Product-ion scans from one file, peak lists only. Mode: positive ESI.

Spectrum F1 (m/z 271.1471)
[115.051,78]
[116.056,5]
[139.051,13]
[141.067,36]
[150.044,4]
[151.051,16]
[168.053,9]
[197.057,47]
[201.051,16]
[225.051,100]
[229.046,32]
[241.046,32]
[253.046,31]

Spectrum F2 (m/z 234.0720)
[79.051,17]
[108.038,100]
[108.076,19]
[115.048,77]
[121.070,15]
[131.057,20]
[165.061,22]
[175.059,11]
[181.045,59]
[205.046,32]
[222.112,35]

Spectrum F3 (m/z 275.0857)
[97.026,7]
[103.051,15]
[131.044,15]
[139.041,12]
[153.014,100]

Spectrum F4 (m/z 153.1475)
[79.015,100]
[81.031,7]
[107.008,70]
[109.022,9]
[125.019,74]

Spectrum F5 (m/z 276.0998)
[79.014,4]
[154.018,11]
[186.064,100]
[198.104,14]
[226.082,9]
[231.081,18]

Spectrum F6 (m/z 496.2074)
[138.099,5]
[316.142,15]
[334.153,21]
[402.170,11]
[416.170,4]
[418.176,8]
[445.184,100]
[463.214,7]

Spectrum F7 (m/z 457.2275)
[67.050,13]
[79.050,39]
[81.068,16]
[98.982,15]
[155.006,62]
[245.221,8]
[263.231,100]
[413.259,52]
[457.228,91]

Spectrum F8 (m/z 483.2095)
[69.031,9]
[97.025,10]
[111.040,100]
[121.062,10]
[137.060,4]
[163.073,17]
[166.083,10]
[178.068,6]
[201.053,5]
[217.046,18]
[217.072,5]
[238.113,7]
[239.071,8]
[258.117,11]
[400.161,5]
[444.173,13]
[473.204,6]

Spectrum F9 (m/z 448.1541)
[69.030,11]
[95.047,14]
[97.024,15]
[105.066,10]
[110.055,15]
[127.036,100]
[128.067,10]
[139.035,10]
[147.040,86]
[151.035,94]
[161.059,10]
[165.051,26]
[177.050,49]
[185.055,12]
[194.076,13]
[200.087,8]
[203.070,10]
[204.071,17]
[295.114,11]
[378.150,8]
[429.197,8]
[442.160,13]

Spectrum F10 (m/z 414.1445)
[91.050,5]
[95.047,6]
[97.023,9]
[103.051,95]
[104.056,5]
[111.040,100]
[130.058,6]
[132.047,41]
[152.053,4]
[153.054,5]
[176.065,7]
[189.052,7]
[205.047,13]
[240.119,7]
[276.092,10]
[402.153,4]
[402.178,10]

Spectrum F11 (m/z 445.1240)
[70.062,100]
[81.031,26]
[83.045,35]
[95.047,22]
[97.025,28]
[111.041,55]
[120.076,23]
[127.036,57]
[134.057,22]
[136.068,18]
[145.048,65]
[151.038,18]
[152.065,20]
[160.070,20]
[161.062,18]
[162.075,26]
[164.066,35]
[166.081,20]
[174.075,18]
[206.069,18]
[254.096,24]
[270.090,32]

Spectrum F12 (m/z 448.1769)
[70.062,100]
[81.030,43]
[83.047,7]
[108.041,7]
[110.056,16]
[111.040,71]
[123.039,60]
[132.049,24]
[151.035,7]
[178.080,6]
[198.104,7]
[216.119,14]
[222.092,11]
[238.101,6]
[241.082,17]
[328.150,49]
[346.157,9]
[372.172,12]
[386.158,10]
[390.185,20]
[422.175,6]
[430.241,8]

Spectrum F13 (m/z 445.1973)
[97.025,11]
[110.056,16]
[127.035,50]
[131.049,15]
[147.041,30]
[151.036,34]
[160.070,14]
[166.081,13]
[174.081,8]
[177.049,25]
[188.070,12]
[189.050,18]
[190.081,25]
[192.098,12]
[198.091,15]
[216.102,9]
[217.045,32]
[224.087,12]
[255.061,100]
[283.057,80]
[425.166,13]
[431.176,33]

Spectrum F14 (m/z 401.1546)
[167.068,9]
[277.043,100]
[401.154,7]

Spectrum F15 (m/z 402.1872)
[77.033,2]
[120.077,3]
[127.036,18]
[163.032,3]
[178.061,1]
[190.089,1]
[205.055,1]
[271.054,2]
[272.140,5]
[402.188,100]

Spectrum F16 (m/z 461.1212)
[81.030,5]
[97.025,5]
[103.050,5]
[111.040,25]
[131.046,100]
[147.041,6]
[167.066,5]
[435.171,9]

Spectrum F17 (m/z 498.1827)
[70.062,63]
[112.043,14]
[114.097,24]
[131.046,100]
[151.036,32]
[162.059,14]
[163.036,13]
[173.059,19]
[177.051,51]
[191.066,33]
[198.093,23]
[203.067,18]
[215.074,26]
[245.085,18]
[262.108,34]
[369.096,15]
[454.169,32]
[467.205,25]
[472.172,18]
[474.184,29]
[485.172,11]
[488.174,15]

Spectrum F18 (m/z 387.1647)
[80.048,12]
[81.030,55]
[132.071,9]
[148.068,7]
[151.034,100]
[163.036,32]
[164.068,6]
[166.080,7]
[180.081,5]
[192.097,21]
[198.085,7]
[200.068,5]
[201.105,6]
[204.083,6]
[218.072,8]
[257.078,5]
[264.121,4]
[365.174,18]
[369.137,5]

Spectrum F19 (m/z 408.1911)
[81.030,16]
[103.051,19]
[109.026,9]
[111.040,82]
[114.088,9]
[120.078,5]
[127.035,46]
[131.046,80]
[166.082,19]
[205.068,7]
[209.161,6]
[217.046,10]
[222.096,9]
[233.079,11]
[240.117,8]
[258.127,14]
[271.094,6]
[276.134,8]
[293.037,13]
[308.999,6]
[388.170,23]
[406.182,100]

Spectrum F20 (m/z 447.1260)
[105.064,8]
[120.077,10]
[123.040,100]
[127.034,45]
[132.051,46]
[151.036,19]
[153.015,28]
[180.096,9]
[240.070,21]
[417.112,8]
[420.196,68]

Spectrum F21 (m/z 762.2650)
[163.059,31]
[187.056,27]
[205.064,100]
[259.058,16]
[315.065,15]
[325.085,44]
[349.104,21]
[367.127,25]
[381.086,15]
[391.114,59]
[433.102,21]
[453.129,18]
[675.242,17]
[684.228,23]
[690.230,15]
[690.275,16]
[703.231,20]
[705.244,22]
[721.248,17]
[730.271,15]
[733.264,15]
[742.265,14]

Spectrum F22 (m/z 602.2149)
[153.013,100]
[187.054,44]
[217.045,25]
[238.109,7]
[256.118,18]
[540.211,4]
[546.200,6]
[557.207,8]
[560.210,11]
[561.207,5]
[581.246,5]
[596.217,10]

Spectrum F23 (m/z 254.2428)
[73.045,100]
[90.974,24]
[107.964,5]
[129.984,36]
[158.960,10]
[237.218,21]
[250.960,18]

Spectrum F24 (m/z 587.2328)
[206.081,84]
[217.095,14]
[269.041,45]
[288.116,100]
[342.128,15]
[391.128,20]
[411.173,48]
[520.218,17]
[521.201,15]
[525.197,51]
[528.182,18]
[532.203,24]
[534.211,12]
[536.231,12]
[542.205,24]
[544.216,22]
[552.219,17]
[556.193,16]
[571.247,16]
[576.218,19]
[578.209,16]
[580.203,13]

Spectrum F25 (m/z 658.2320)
[97.023,100]
[219.061,33]
[306.115,13]
[315.071,18]
[319.114,9]
[349.091,20]
[564.183,12]
[570.229,8]
[579.205,14]
[580.189,23]
[588.290,50]
[590.215,11]
[596.210,16]
[600.254,13]
[602.209,25]
[624.184,20]
[624.251,10]
[625.239,13]
[638.224,15]
[642.199,13]
[643.241,23]
[655.241,14]

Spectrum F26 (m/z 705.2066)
[112.081,63]
[205.066,100]
[214.103,8]
[238.093,13]
[303.083,13]
[349.100,10]
[367.125,16]
[409.131,11]
[608.247,7]
[634.258,14]
[643.239,9]
[651.260,7]
[668.260,10]
[670.253,17]
[672.254,12]
[678.287,10]
[681.268,15]
[682.253,10]
[687.263,8]
[689.252,8]
[690.249,19]
[703.262,11]

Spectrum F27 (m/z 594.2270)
[124.077,15]
[174.083,19]
[205.063,100]
[220.096,13]
[236.087,14]
[516.200,16]
[519.217,13]
[522.200,23]
[531.211,22]
[532.214,15]
[533.225,14]
[535.212,21]
[541.179,28]
[551.220,13]
[552.216,26]
[559.215,30]
[560.199,15]
[565.215,19]
[575.221,19]
[578.234,14]
[581.224,27]
[589.240,17]

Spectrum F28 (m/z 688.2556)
[147.041,72]
[205.056,35]
[217.048,100]
[231.061,35]
[256.094,85]
[256.118,16]
[271.056,29]
[297.064,31]
[303.079,79]
[612.235,18]
[616.241,17]
[619.232,20]
[628.227,60]
[636.263,18]
[652.232,40]
[655.229,31]
[657.246,16]
[661.231,32]
[663.243,51]
[665.240,32]
[673.276,22]
[682.231,27]

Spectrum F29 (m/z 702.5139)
[117.086,6]
[184.070,100]
[221.082,8]
[227.123,23]
[313.274,4]
[378.323,6]
[413.258,16]
[429.240,14]
[483.356,11]
[497.384,12]
[579.504,8]
[599.487,35]
[603.528,32]
[605.539,7]
[615.575,14]
[617.524,8]
[637.529,4]
[643.520,8]
[663.455,7]
[663.493,13]

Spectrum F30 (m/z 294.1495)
[79.014,7]
[95.060,11]
[109.039,93]
[119.048,90]
[123.054,22]
[125.021,16]
[128.061,12]
[132.075,82]
[140.073,7]
[141.055,15]
[146.090,28]
[148.067,22]
[154.020,20]
[164.101,22]
[167.084,7]
[180.098,100]
[222.105,14]
[281.152,14]
